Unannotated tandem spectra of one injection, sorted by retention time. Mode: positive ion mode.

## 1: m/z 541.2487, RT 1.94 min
ProductMz	Relative
112.0488	2
147.0666	2
155.0586	1
183.0654	2
221.0070	2
235.1460	2
240.0811	2
258.8737	1
261.0890	2
301.0601	1
304.0694	1
306.0176	1
313.2010	2
328.0704	2
329.0729	2
343.0025	1
350.8910	2
351.0964	2
353.1022	1
361.1584	3
376.0281	1
381.1165	1
401.0899	1
403.1127	2
412.3970	2
423.1033	1
469.0585	2
481.0747	1
521.2427	2
522.9293	2
536.9578	2
537.5823	2
538.2349	2
539.1744	4
539.2254	25
541.2468	100

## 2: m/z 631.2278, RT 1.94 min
ProductMz	Relative
121.0654	59
143.0685	100
179.0959	80
203.0828	47
204.9790	53
220.0553	63
221.1122	49
229.0700	53
248.1167	61
267.1650	57
280.9380	51
292.0756	59
300.0893	67
315.0480	51
321.1087	55
370.0226	45
379.1607	53
390.1227	49
395.1236	47
427.6591	57
431.1526	94
449.1209	47
475.1114	39
475.9745	61
496.1924	41
496.9910	51
519.2751	59
521.1819	63
539.1640	49
539.2195	73
541.1920	55
556.9766	55
572.1647	41
612.2835	98
625.2133	43
628.3009	59

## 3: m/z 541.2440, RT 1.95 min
ProductMz	Relative
113.0603	1
141.0635	1
175.0207	2
203.0896	2
221.0980	1
230.1408	1
233.0574	2
238.0840	1
251.1364	1
252.2928	1
253.0602	2
274.9051	1
295.1221	1
307.0811	2
318.9601	2
319.1403	2
345.0797	3
362.1367	1
381.1908	1
382.1246	1
395.1554	1
401.0821	1
405.4771	1
429.7032	1
431.3034	2
441.2011	1
448.2878	2
449.0481	2
465.0651	1
467.2733	2
472.9854	1
506.2952	1
510.9811	1
539.1680	2
539.2327	26
541.2460	100

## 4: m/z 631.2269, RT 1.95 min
ProductMz	Relative
156.0730	51
159.0028	69
201.0052	51
213.9736	49
229.0109	53
253.0624	76
278.1512	80
316.3524	56
317.1277	62
322.0436	60
349.0478	56
350.1255	89
366.1986	67
387.0935	60
399.1494	51
405.2462	51
417.8338	84
442.1711	73
449.1988	67
482.4809	58
483.0187	60
483.5875	67
492.2110	49
499.1589	64
500.0913	51
509.5573	53
513.6061	67
550.7046	82
564.4946	69
567.1462	60
569.2174	49
571.1978	47
611.3168	100
628.1810	56
629.2039	51
631.2358	71

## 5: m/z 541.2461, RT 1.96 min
ProductMz	Relative
113.0588	1
161.9969	2
175.0329	2
191.0929	2
195.0447	2
230.1187	2
234.9835	2
240.0657	2
257.1087	3
265.1265	2
281.0821	2
281.1180	2
285.0042	3
301.0746	1
301.1356	1
313.0280	1
313.1662	1
319.0627	2
343.1939	1
357.1551	1
383.3157	2
385.1733	2
394.1676	2
403.1562	1
421.1912	2
451.0460	1
462.9226	3
479.6548	2
481.0824	2
484.9769	1
498.5099	3
507.4838	1
525.2189	1
539.1223	3
539.2310	32
541.2455	100

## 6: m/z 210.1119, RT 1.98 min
ProductMz	Relative
96.0435	11
103.0722	5
109.0712	5
118.0527	7
123.1185	5
147.1054	6
157.0680	4
161.0567	4
163.0526	7
167.0872	5
170.0662	6
175.1194	6
181.0955	5
185.9933	6
191.0232	5
193.0903	4
205.2224	3
210.1149	100

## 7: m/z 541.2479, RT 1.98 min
ProductMz	Relative
146.0471	1
149.9986	2
159.0236	1
161.1068	2
272.0397	2
278.7071	2
281.0092	2
291.1308	2
301.0815	2
306.0748	1
319.1379	1
331.0617	1
339.1905	2
353.9837	1
354.9336	1
358.9083	1
359.1313	1
380.9354	2
384.0416	3
401.0365	2
402.9794	1
421.1540	4
426.1654	2
430.5245	2
433.1422	2
434.1423	1
442.2245	2
446.1277	2
457.1908	2
480.0613	2
503.9293	1
514.9766	2
517.4935	2
523.1265	3
539.2304	25
541.2477	100

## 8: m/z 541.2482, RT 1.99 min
ProductMz	Relative
118.0850	1
159.0717	1
179.0509	1
187.1083	1
201.0575	2
203.0928	1
227.0275	2
257.0678	1
259.2801	2
301.1173	1
307.9603	1
314.0968	1
319.1356	2
321.1356	1
338.0762	2
382.1306	1
383.1600	2
385.1884	1
399.6759	1
401.0465	1
421.1912	2
437.1408	2
440.1616	1
445.0947	2
451.4160	1
470.0881	1
497.3188	2
498.4943	1
507.1588	1
507.4951	1
520.6947	1
525.9711	2
539.0645	3
539.1610	2
539.2332	40
541.2451	100

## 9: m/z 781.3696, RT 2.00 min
ProductMz	Relative
123.0471	6
144.0793	47
144.9884	6
145.0800	12
161.1066	38
163.1131	6
168.0949	4
175.0234	3
186.0732	5
189.0037	6
202.0042	4
261.0392	5
267.0706	8
280.1491	5
322.1145	4
346.1593	5
392.9583	5
415.9803	3
418.1441	6
425.0800	3
446.2339	4
473.1554	5
473.4919	5
475.9886	7
493.1142	4
514.5226	3
540.0096	6
546.0797	3
582.2021	4
585.2104	3
622.0275	12
624.1835	4
655.9852	4
735.7549	4
760.3932	5
781.3707	100

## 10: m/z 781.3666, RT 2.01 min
ProductMz	Relative
134.9984	3
144.0798	13
145.0869	3
157.0837	3
161.1059	33
162.1106	3
200.1036	3
203.0904	2
217.0390	3
367.1780	4
384.1524	3
393.0446	3
405.0666	2
417.1676	2
460.9155	2
461.1729	3
469.1789	3
469.6768	5
504.2189	3
507.4963	3
519.0107	2
536.0473	3
552.0872	2
582.6085	2
622.0279	5
629.2572	3
637.0538	4
641.9222	3
643.2678	2
665.9914	3
677.1417	3
725.9965	4
734.1292	3
751.6204	3
779.2177	3
781.3709	100

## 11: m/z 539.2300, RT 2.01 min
ProductMz	Relative
97.0116	3
100.0370	5
144.0855	7
167.0683	4
179.0723	4
200.1047	4
229.0519	4
237.0078	3
242.1344	4
247.0874	3
254.9899	3
289.0939	4
291.0755	4
304.9925	4
313.1879	4
314.0397	3
344.1268	4
352.1282	3
362.1433	4
380.9747	4
386.0818	5
389.1571	4
414.8283	4
418.6607	5
421.1729	6
421.9878	3
433.0198	4
439.1041	3
444.1571	3
515.5345	4
519.2629	6
521.2314	3
536.1324	4
537.1569	4
537.2077	4
539.2305	100

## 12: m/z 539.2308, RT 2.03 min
ProductMz	Relative
145.0732	8
159.1217	4
205.0141	4
217.0921	5
231.0513	5
240.0091	7
268.0426	5
293.0984	4
297.1471	6
309.1525	5
313.0714	4
314.1002	5
331.0968	4
333.0039	6
343.0894	6
395.4839	5
400.6728	4
418.1678	6
421.1733	12
422.1747	4
423.1682	5
438.1192	5
441.5215	5
448.0419	5
448.1091	4
448.1491	7
472.0641	5
500.1911	6
503.1263	4
507.5146	5
515.1005	5
520.2680	7
521.1791	4
537.1403	9
537.2046	5
539.2307	100

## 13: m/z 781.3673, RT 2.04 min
ProductMz	Relative
144.0845	6
173.0804	2
218.0304	4
221.0199	3
235.0409	2
273.0150	2
280.0424	4
290.9216	2
309.0892	3
321.1052	4
325.1139	2
351.0749	4
355.0671	2
378.0065	2
383.1419	3
403.9828	3
408.0790	3
443.1592	4
473.3091	3
505.0124	3
522.4366	2
540.2328	5
542.0068	3
571.0837	3
588.8163	3
592.5656	4
604.3813	4
622.0446	5
642.8033	3
701.2878	6
732.6269	3
760.4326	3
766.3311	3
767.3250	3
779.2966	2
781.3693	100

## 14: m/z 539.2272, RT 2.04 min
ProductMz	Relative
85.0282	3
127.0767	5
159.0437	4
161.0822	4
165.0195	4
166.0935	3
183.0587	3
187.0953	6
191.0858	3
198.1203	3
199.0934	3
211.1438	4
239.1363	4
253.0104	3
259.0756	3
267.1585	2
301.1310	3
319.1413	3
321.2091	3
344.1914	2
362.6576	5
382.0133	3
393.1751	4
404.0375	4
419.2052	5
428.2581	4
439.1642	3
443.0892	3
467.1783	5
477.1994	3
477.8301	4
494.0319	3
513.9950	3
515.1316	3
519.2711	3
539.2353	100

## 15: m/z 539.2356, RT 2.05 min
ProductMz	Relative
85.0665	5
103.0370	3
113.0595	3
143.0726	3
145.0500	3
186.0907	2
191.0564	3
205.1016	3
210.1068	3
217.0325	3
227.0394	2
227.1266	3
247.0942	3
253.9644	3
261.0549	3
278.1009	3
301.1288	4
309.2022	2
311.1134	2
335.1485	2
344.1923	3
357.9510	2
373.1534	2
380.2017	2
396.2425	3
401.3065	2
435.6759	3
463.1453	3
506.3412	3
520.2676	3
521.2041	3
521.2793	2
536.3071	3
537.2031	2
537.2548	4
539.2300	100

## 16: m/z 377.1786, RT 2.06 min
ProductMz	Relative
98.0619	10
145.0187	9
148.0582	6
157.0706	9
158.0625	6
170.9872	6
173.0444	5
176.0156	6
181.1093	6
198.0451	9
214.1243	6
217.0407	8
219.8270	7
232.9292	8
235.9574	6
245.1216	9
249.0562	8
251.1407	6
253.0212	6
254.1169	7
259.1086	5
271.0803	6
272.1815	10
274.0507	9
278.1323	9
279.1329	5
282.0323	6
304.0856	8
307.0302	6
313.0631	5
314.2018	5
320.0236	5
358.1365	9
375.1681	15
377.1767	100

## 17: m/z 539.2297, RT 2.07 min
ProductMz	Relative
144.0763	2
149.0822	3
151.0341	2
166.0769	2
171.0253	3
172.0329	2
181.0207	2
195.0682	2
222.0416	2
235.0454	1
241.1137	1
263.0751	2
267.0686	3
268.0781	2
272.1225	2
288.1481	2
319.1271	3
324.1237	2
324.9897	2
345.2247	2
359.1680	2
363.0224	2
377.1237	2
400.1063	2
402.2315	2
421.1043	3
421.1374	2
428.1486	3
435.0681	2
447.0626	2
467.2982	3
494.5505	3
515.0172	1
536.0868	2
537.2773	3
539.2308	100

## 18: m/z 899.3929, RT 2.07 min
ProductMz	Relative
97.0258	10
111.0429	14
113.0588	32
114.0687	13
119.0741	9
143.0676	63
144.0670	9
162.0469	10
185.0558	9
185.0816	37
203.0927	54
204.1045	9
210.0287	11
221.1040	32
233.1003	11
238.1331	14
261.1370	13
274.1066	9
279.1409	100
280.1389	20
321.1222	13
351.0877	9
383.1609	21
441.1901	13
499.2418	10
539.2354	30
541.1470	10
555.1765	10
610.1771	13
611.1761	10
682.2943	11
730.8134	11
804.1702	12
863.2712	9
880.2866	15
897.2691	15

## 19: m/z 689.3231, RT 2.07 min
ProductMz	Relative
143.0719	4
175.0070	5
177.0656	3
221.1032	4
243.0896	2
253.9022	3
265.1608	3
307.1287	5
326.0947	4
339.1577	4
355.1923	3
383.1511	5
384.8304	2
389.0463	6
396.0479	4
401.0844	3
419.2475	4
456.0606	4
500.1075	3
539.5961	4
541.5362	3
551.1915	4
558.2231	3
561.1714	3
561.6305	5
601.0762	3
617.2616	3
634.0408	2
681.0203	4
685.3459	3
685.5386	3
687.0197	5
687.3301	4
689.3244	100

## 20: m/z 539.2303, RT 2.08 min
ProductMz	Relative
81.0075	3
97.0273	2
113.0585	3
156.0698	2
172.0006	2
176.1020	3
183.0619	2
190.0835	2
199.0353	2
241.0004	2
243.0737	2
245.0571	3
255.0497	3
258.0799	3
260.0612	3
263.0727	2
272.1279	2
297.1526	2
306.9925	3
319.0186	2
319.0586	2
319.1346	3
338.1257	3
353.0288	3
362.1594	2
374.1297	2
386.9855	2
407.6751	3
421.1695	3
423.1142	3
456.1696	3
479.2066	3
522.2785	2
536.1477	2
536.2333	2
539.2308	100

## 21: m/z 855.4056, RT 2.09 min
ProductMz	Relative
97.0276	6
119.0586	7
126.0580	5
185.0700	7
221.1017	16
235.1044	8
275.0753	7
279.1022	5
293.0152	5
377.1203	6
379.1523	7
395.1099	5
416.9853	6
451.1332	8
453.2395	6
478.2009	5
527.0561	5
540.2324	5
541.2430	6
544.2305	6
591.1753	5
593.2626	7
605.5535	6
625.2396	5
627.2013	7
631.2389	5
670.0331	8
724.3171	6
728.6035	6
738.2825	6
757.6859	7
795.7474	7
819.3139	5
823.3550	6
852.3974	8
855.4009	100

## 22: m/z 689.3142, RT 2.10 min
ProductMz	Relative
85.0275	3
153.0754	3
157.0168	4
157.0484	3
191.0943	4
199.0292	3
203.0877	4
231.0482	3
283.7426	4
286.0776	4
309.0812	3
313.0051	4
327.0668	4
333.0338	4
367.0826	3
372.0398	4
374.2080	5
377.1037	3
398.3563	4
411.2274	3
426.0727	3
434.1813	4
455.6831	3
528.0985	4
531.0764	3
539.9910	3
550.6489	3
567.1238	3
568.1803	4
581.0818	3
626.1823	3
637.9655	4
668.7670	5
669.3527	3
670.3306	5
689.3212	100

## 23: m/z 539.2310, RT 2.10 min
ProductMz	Relative
131.0675	3
142.9997	3
145.0922	3
152.1169	3
170.0497	3
175.0301	2
177.0823	2
181.0470	3
187.0845	3
221.1135	4
227.0862	3
231.0530	3
234.0489	4
244.1126	2
250.0366	3
251.0877	2
264.1495	2
273.0901	3
279.1125	3
286.0576	2
301.8648	2
311.9457	2
318.0608	3
319.1441	4
320.1514	3
346.4264	3
350.1198	3
390.1431	3
394.0236	3
399.0983	3
418.8880	3
421.1688	10
434.3207	3
453.2408	2
521.2175	4
539.2315	100

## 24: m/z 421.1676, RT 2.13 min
ProductMz	Relative
81.0717	8
86.0958	9
111.0445	7
122.0595	6
123.0389	10
145.0863	7
149.0244	6
158.0977	9
163.0524	8
165.1040	8
174.1153	9
183.0159	9
190.0917	10
202.0573	11
218.0666	8
233.0289	9
241.2450	8
246.0717	7
250.0360	7
278.9901	9
282.9911	7
283.0578	8
294.1372	7
302.1392	7
306.0822	7
327.1944	7
340.9370	10
341.0593	10
343.0718	7
345.2289	8
347.1491	6
361.1465	9
379.2148	10
419.1007	8
419.1948	15
421.1685	100

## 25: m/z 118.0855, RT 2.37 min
ProductMz	Relative
94.9423	8
95.1079	10
118.0858	100

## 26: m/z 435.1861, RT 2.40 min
ProductMz	Relative
107.0466	7
147.1049	5
150.0528	6
168.0779	8
185.1289	7
197.0722	5
208.0329	6
215.0700	6
218.0808	9
229.0420	7
236.1033	6
243.0732	9
243.1115	10
243.1730	10
263.0651	7
276.0714	7
279.1249	6
288.2009	6
292.9801	11
300.0992	9
309.0726	6
322.1408	9
341.0030	6
360.1263	7
363.0832	7
365.9732	8
368.2156	6
370.4556	10
372.1090	7
381.1178	5
387.2110	7
389.0860	12
391.1268	7
403.2019	8
426.1293	5
435.1818	100

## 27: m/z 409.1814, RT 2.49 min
ProductMz	Relative
349.1819	7
350.1852	3
407.1880	100
409.1866	12

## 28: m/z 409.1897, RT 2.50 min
ProductMz	Relative
349.1814	12
407.1883	100
409.1848	9

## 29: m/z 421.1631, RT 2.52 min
ProductMz	Relative
101.9797	7
114.0763	10
133.0661	15
151.0370	7
156.0807	8
195.0384	7
204.0325	7
213.1573	7
218.0947	7
236.0784	7
241.0408	9
259.1048	7
265.0848	12
278.0408	9
283.0820	7
287.0520	9
296.0695	8
305.0233	7
335.0946	9
337.1158	8
346.0757	9
349.0850	8
355.1995	8
360.1385	8
361.1477	8
363.1561	23
385.1362	15
389.0787	10
392.1822	7
401.1248	8
402.1763	7
405.1349	7
413.7059	10
419.1988	11
419.2960	8
421.1678	100

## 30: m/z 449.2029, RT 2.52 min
ProductMz	Relative
87.0429	30
153.0686	47
161.0092	35
171.0318	33
176.0380	45
177.0195	54
180.0767	59
190.0235	37
197.0794	30
197.1240	30
198.0592	34
201.0675	34
208.0810	42
213.1349	43
214.1523	45
223.0370	31
226.1291	37
235.0605	39
251.1107	31
287.1895	33
293.0080	37
295.1190	46
305.0607	35
320.1497	36
359.1175	47
379.0260	39
389.1778	34
393.1790	31
411.2668	45
416.1981	31
417.1187	31
432.2085	34
437.1957	33
447.0880	31
447.1286	58
447.1747	100

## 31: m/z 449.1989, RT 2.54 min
ProductMz	Relative
114.0679	5
142.0051	7
149.0560	6
154.0817	6
175.0058	5
180.8845	5
209.0824	6
220.1352	7
235.1015	6
239.1268	7
243.1064	5
249.1171	9
253.0572	6
264.1156	6
266.1321	5
278.9802	7
284.1201	5
297.0420	5
312.1447	7
343.0695	5
363.0278	6
364.1798	7
383.2250	5
383.9739	6
386.2308	5
393.1732	6
411.1967	6
413.1487	6
430.1499	7
430.2675	7
432.1740	6
433.1274	8
446.0636	6
447.1843	16
447.2625	11
449.1969	100

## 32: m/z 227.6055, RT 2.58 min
ProductMz	Relative
126.0445	10
128.9528	7
133.0904	9
139.0501	21
143.0007	12
145.0142	29
147.0440	15
147.1178	11
148.0582	14
158.1165	13
158.9256	11
161.0660	36
162.0614	14
163.0302	41
165.0558	8
167.0157	9
176.9155	18
177.0403	22
178.0581	10
181.0342	19
181.1022	10
183.0251	10
183.0759	16
184.0037	9
204.0238	11
205.0906	100
206.0895	12
207.0532	65
209.0812	11
209.8348	9
215.0534	8
226.0745	9

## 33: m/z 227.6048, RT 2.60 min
ProductMz	Relative
79.0444	25
113.0795	12
118.9426	17
120.0774	13
139.0486	10
146.0673	16
153.9802	28
155.0099	22
161.0642	100
163.0302	14
181.0356	60
183.0781	19
186.9626	31
187.0266	20
188.1216	10
188.9988	15
189.0416	33
193.0442	23
195.0557	14
196.0839	21
203.0624	18
205.0259	22
205.0944	72
206.0659	18
207.0537	29
213.1257	31
225.0428	21
225.0722	13
226.0680	17
226.0923	11

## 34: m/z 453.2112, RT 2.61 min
ProductMz	Relative
199.0750	3
393.2090	13
394.2077	3
451.2152	100
453.2084	9

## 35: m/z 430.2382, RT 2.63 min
ProductMz	Relative
87.0442	3
89.0600	36
103.0383	4
133.0851	34
147.0668	2
175.0941	3
177.1119	18
221.1383	3
265.1642	3
309.1899	3
327.1943	2
371.2278	3
415.2529	100
416.2562	11

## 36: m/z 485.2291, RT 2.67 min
ProductMz	Relative
180.1023	3
423.2274	10
424.2336	3
467.2198	5
468.2137	2
482.2647	100
483.2679	42

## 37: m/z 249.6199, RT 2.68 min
ProductMz	Relative
86.0606	10
107.0403	8
122.8988	11
123.0837	18
125.0383	11
126.0426	9
133.0184	13
133.0381	6
135.1165	13
145.0163	14
161.0657	42
163.0279	31
164.0636	8
164.1055	7
180.0863	14
181.0381	23
182.1062	11
183.0764	35
189.0457	23
190.9636	8
195.1349	7
196.1398	7
205.0908	36
206.0910	8
207.0524	31
208.0587	7
211.0458	10
218.0906	8
225.0669	21
226.0909	10
227.0372	10
227.1054	100
228.1089	9
229.0301	10
231.9424	6
233.0739	30

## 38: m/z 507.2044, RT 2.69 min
ProductMz	Relative
86.0982	7
89.0589	7
90.0486	10
120.0886	11
121.0714	10
161.1334	8
162.1001	7
164.1039	8
165.0935	7
166.0450	7
181.0642	9
199.0250	12
199.1446	7
254.1118	7
257.0708	8
258.1451	9
265.1058	100
299.0857	7
300.1260	7
303.1302	7
307.0969	9
313.1371	9
336.1205	8
337.1794	7
367.1593	13
390.1383	10
422.9966	7
437.1249	10
447.2181	11
459.2663	7
460.2835	8
495.7977	9
504.1874	7
504.3146	21
505.2089	9
505.3274	7

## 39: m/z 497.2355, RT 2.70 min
ProductMz	Relative
118.0882	2
130.0452	2
164.0679	2
176.1161	2
185.0891	2
196.0860	2
217.0514	2
218.0695	2
225.1683	2
232.0630	2
241.0568	3
251.0732	2
267.1070	2
268.1376	3
289.1162	2
325.1793	2
329.1395	2
344.6803	3
356.9438	2
358.1768	2
361.0403	2
368.1559	2
385.1395	3
388.1007	3
394.2195	2
405.0815	3
435.2293	2
437.2344	17
458.4890	2
478.1104	2
478.3078	2
478.3659	3
494.2219	2
494.2654	2
495.2402	68
497.2362	100

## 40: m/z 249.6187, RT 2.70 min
ProductMz	Relative
86.0934	11
124.9934	11
139.0527	12
145.0168	19
145.0617	9
161.0629	22
163.0280	28
164.0381	17
166.0378	12
172.1138	11
174.0734	27
175.0553	11
182.0716	11
183.0799	45
187.0189	9
187.0679	13
189.0427	26
190.0468	12
190.9444	14
196.9522	9
200.0001	12
205.0930	14
207.0526	86
209.0457	14
215.0317	8
227.1026	100
233.0689	22
240.0832	10

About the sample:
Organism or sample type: Homo sapiens
Mass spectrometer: maXis impact HD
Study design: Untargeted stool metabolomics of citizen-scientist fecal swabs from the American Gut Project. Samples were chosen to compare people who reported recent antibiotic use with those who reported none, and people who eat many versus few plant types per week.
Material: stool (fecal swab)
Method: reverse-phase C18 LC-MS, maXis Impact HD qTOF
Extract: 90% ethanol-water
Data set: American Gut Phase 1 - Metabolomics
